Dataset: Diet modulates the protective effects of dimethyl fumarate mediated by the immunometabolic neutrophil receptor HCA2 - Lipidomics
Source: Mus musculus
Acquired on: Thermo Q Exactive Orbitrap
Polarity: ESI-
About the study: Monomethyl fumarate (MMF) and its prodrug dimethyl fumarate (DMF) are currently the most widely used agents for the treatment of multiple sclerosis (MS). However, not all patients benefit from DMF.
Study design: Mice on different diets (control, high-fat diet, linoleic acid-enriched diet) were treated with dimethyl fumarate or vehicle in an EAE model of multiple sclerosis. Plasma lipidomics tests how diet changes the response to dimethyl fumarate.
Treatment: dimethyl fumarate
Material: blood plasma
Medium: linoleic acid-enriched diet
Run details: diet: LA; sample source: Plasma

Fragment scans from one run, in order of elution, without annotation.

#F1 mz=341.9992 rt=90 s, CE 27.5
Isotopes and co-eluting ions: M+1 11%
strong, over 30%: 91.974,124.009,254.020,298.010,341.999 | medium, 5 to 30%: 52.918,91.979,93.907,96.090,101.926,219.758,244.000

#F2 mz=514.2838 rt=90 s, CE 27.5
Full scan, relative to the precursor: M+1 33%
strong, over 30%: 514.285 | medium, 5 to 30%: 91.974 | weak, up to 5%: 117.927,117.937,231.041

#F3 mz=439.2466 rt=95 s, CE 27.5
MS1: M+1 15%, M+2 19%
strong, over 30%: 281.018,298.766,303.271,347.741

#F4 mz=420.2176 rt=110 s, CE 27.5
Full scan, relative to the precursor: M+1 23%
strong, over 30%: 91.976,109.072,279.144,344.651,389.863,390.916

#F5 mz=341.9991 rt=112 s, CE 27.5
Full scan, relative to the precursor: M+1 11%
strong, over 30%: 254.021,298.010,341.999 | medium, 5 to 30%: 69.964,81.906,91.973,101.925,104.975,243.970,269.225,338.874

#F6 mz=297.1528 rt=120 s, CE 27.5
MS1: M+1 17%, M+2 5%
strong, over 30%: 297.153 | weak, up to 5%: 91.976,183.013,235.210,279.196

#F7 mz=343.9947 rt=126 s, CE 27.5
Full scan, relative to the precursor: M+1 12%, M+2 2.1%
strong, over 30%: 256.016,300.005,343.995 | medium, 5 to 30%: 103.921,104.929,158.964,212.027,227.984,245.995,271.974,274.026 | weak, up to 5%: 87.926,226.977

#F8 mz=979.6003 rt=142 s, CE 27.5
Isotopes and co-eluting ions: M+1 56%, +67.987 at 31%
strong, over 30%: 91.973,91.978,142.084,201.776,221.749,227.202,361.880,393.133,452.278,523.407 | medium, 5 to 30%: 118.017,178.077

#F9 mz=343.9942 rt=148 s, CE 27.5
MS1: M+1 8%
strong, over 30%: 256.015,300.005,343.996 | medium, 5 to 30%: 91.977,103.921,104.929,111.944,158.963,212.026,227.985,245.995,254.012,325.996 | weak, up to 5%: 173.162,207.984,209.932

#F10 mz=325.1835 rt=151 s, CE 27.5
strong, over 30%: 325.184 | weak, up to 5%: 81.939,83.870,91.975,183.013,217.945,307.227

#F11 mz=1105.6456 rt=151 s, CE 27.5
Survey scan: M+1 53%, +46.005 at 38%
strong, over 30%: 91.975,253.218,327.233,478.294,552.312,653.684 | medium, 5 to 30%: 107.141,168.094,168.108,194.972,554.039

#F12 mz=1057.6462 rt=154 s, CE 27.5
strong, over 30%: 91.977,253.218,279.234,478.292,504.309 | medium, 5 to 30%: 82.035,202.068,212.244,273.167,309.912,383.659,396.855

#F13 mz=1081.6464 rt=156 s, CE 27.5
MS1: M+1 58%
strong, over 30%: 91.977,253.217,303.232,478.294,528.309 | medium, 5 to 30%: 91.125,111.123,121.017,224.070,419.673,508.548,635.627

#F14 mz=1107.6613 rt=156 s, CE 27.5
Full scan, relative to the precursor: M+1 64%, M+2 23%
strong, over 30%: 279.233,303.233,504.310,528.310 | medium, 5 to 30%: 224.070,242.080,259.243

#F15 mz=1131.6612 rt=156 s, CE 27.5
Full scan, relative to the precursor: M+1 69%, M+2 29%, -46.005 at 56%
strong, over 30%: 303.233,528.310 | medium, 5 to 30%: 224.070,259.243,279.233 | weak, up to 5%: 242.081,552.312

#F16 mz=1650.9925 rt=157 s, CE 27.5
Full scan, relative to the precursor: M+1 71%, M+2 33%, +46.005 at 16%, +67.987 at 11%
strong, over 30%: 279.233,303.233,504.310,528.310 | medium, 5 to 30%: 224.070,383.943,398.002,426.605,488.638,834.742,1351.412 | weak, up to 5%: 119.190,179.758,187.627,214.600,224.747

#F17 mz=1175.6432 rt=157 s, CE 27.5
strong, over 30%: 112.987 | medium, 5 to 30%: 91.972,91.978,110.053,111.080,134.074,237.839,279.233,303.234,372.250,504.308,528.310,561.000

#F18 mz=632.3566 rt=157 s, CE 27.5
strong, over 30%: 89.025 | medium, 5 to 30%: 91.974,303.234 | weak, up to 5%: 91.980,112.987

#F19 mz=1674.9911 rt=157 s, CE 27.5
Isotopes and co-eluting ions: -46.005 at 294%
strong, over 30%: 168.681,239.340,241.934,288.822,303.233,391.555,415.948,528.307,1301.243 | medium, 5 to 30%: 117.276,128.737,173.237,196.617

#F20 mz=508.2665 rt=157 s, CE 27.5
strong, over 30%: 253.218 | medium, 5 to 30%: 91.973,91.978,280.237,281.240,282.242,283.246

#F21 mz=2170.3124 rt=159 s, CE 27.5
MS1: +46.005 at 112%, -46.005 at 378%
strong, over 30%: 279.233,303.233,504.310,505.313,528.309 | medium, 5 to 30%: 151.862,153.888,183.798,215.648,242.348,256.335,276.103,305.839,309.081,329.155,536.906,1358.125,1525.133

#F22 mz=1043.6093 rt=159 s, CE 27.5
strong, over 30%: 91.977,303.233,500.281 | medium, 5 to 30%: 91.971,93.926,97.021,196.040,235.177,259.156,261.758,327.235,343.907,351.051,500.346,609.138

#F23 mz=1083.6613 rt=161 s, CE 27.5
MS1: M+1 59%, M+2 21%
strong, over 30%: 279.233,504.310 | medium, 5 to 30%: 224.070

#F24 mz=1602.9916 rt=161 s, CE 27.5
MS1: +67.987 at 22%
strong, over 30%: 279.233,504.310,505.314 | medium, 5 to 30%: 224.070,280.236

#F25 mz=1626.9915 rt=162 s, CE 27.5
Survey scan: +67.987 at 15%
strong, over 30%: 279.233,303.233,504.310,528.311 | medium, 5 to 30%: 224.070,717.619 | weak, up to 5%: 183.657,202.936,206.423,242.078,247.787,414.976,415.030

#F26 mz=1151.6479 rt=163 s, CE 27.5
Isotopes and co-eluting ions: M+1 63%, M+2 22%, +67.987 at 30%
strong, over 30%: 112.987 | medium, 5 to 30%: 91.975,279.235,502.122,504.312 | weak, up to 5%: 135.976,142.095,185.213,191.152,551.805,574.566,783.328

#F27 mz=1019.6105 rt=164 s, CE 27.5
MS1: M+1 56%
strong, over 30%: 91.975,303.233,500.280 | medium, 5 to 30%: 196.039,279.233,476.277 | weak, up to 5%: 214.050,259.242

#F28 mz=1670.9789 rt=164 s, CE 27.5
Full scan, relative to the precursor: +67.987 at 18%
strong, over 30%: 279.233,312.303,324.521,504.309,855.312,1028.204 | medium, 5 to 30%: 148.131,185.449,192.822,193.642,204.232,264.887

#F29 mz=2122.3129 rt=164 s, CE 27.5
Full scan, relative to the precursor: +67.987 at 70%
strong, over 30%: 279.234,504.310 | medium, 5 to 30%: 156.260,280.237,352.693,445.911,505.314,544.615,798.907,1602.066 | weak, up to 5%: 186.840

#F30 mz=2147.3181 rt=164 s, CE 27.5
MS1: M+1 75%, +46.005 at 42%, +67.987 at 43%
strong, over 30%: 279.233,504.309,528.310 | medium, 5 to 30%: 235.409,303.232,361.562,408.621,416.052,1209.957
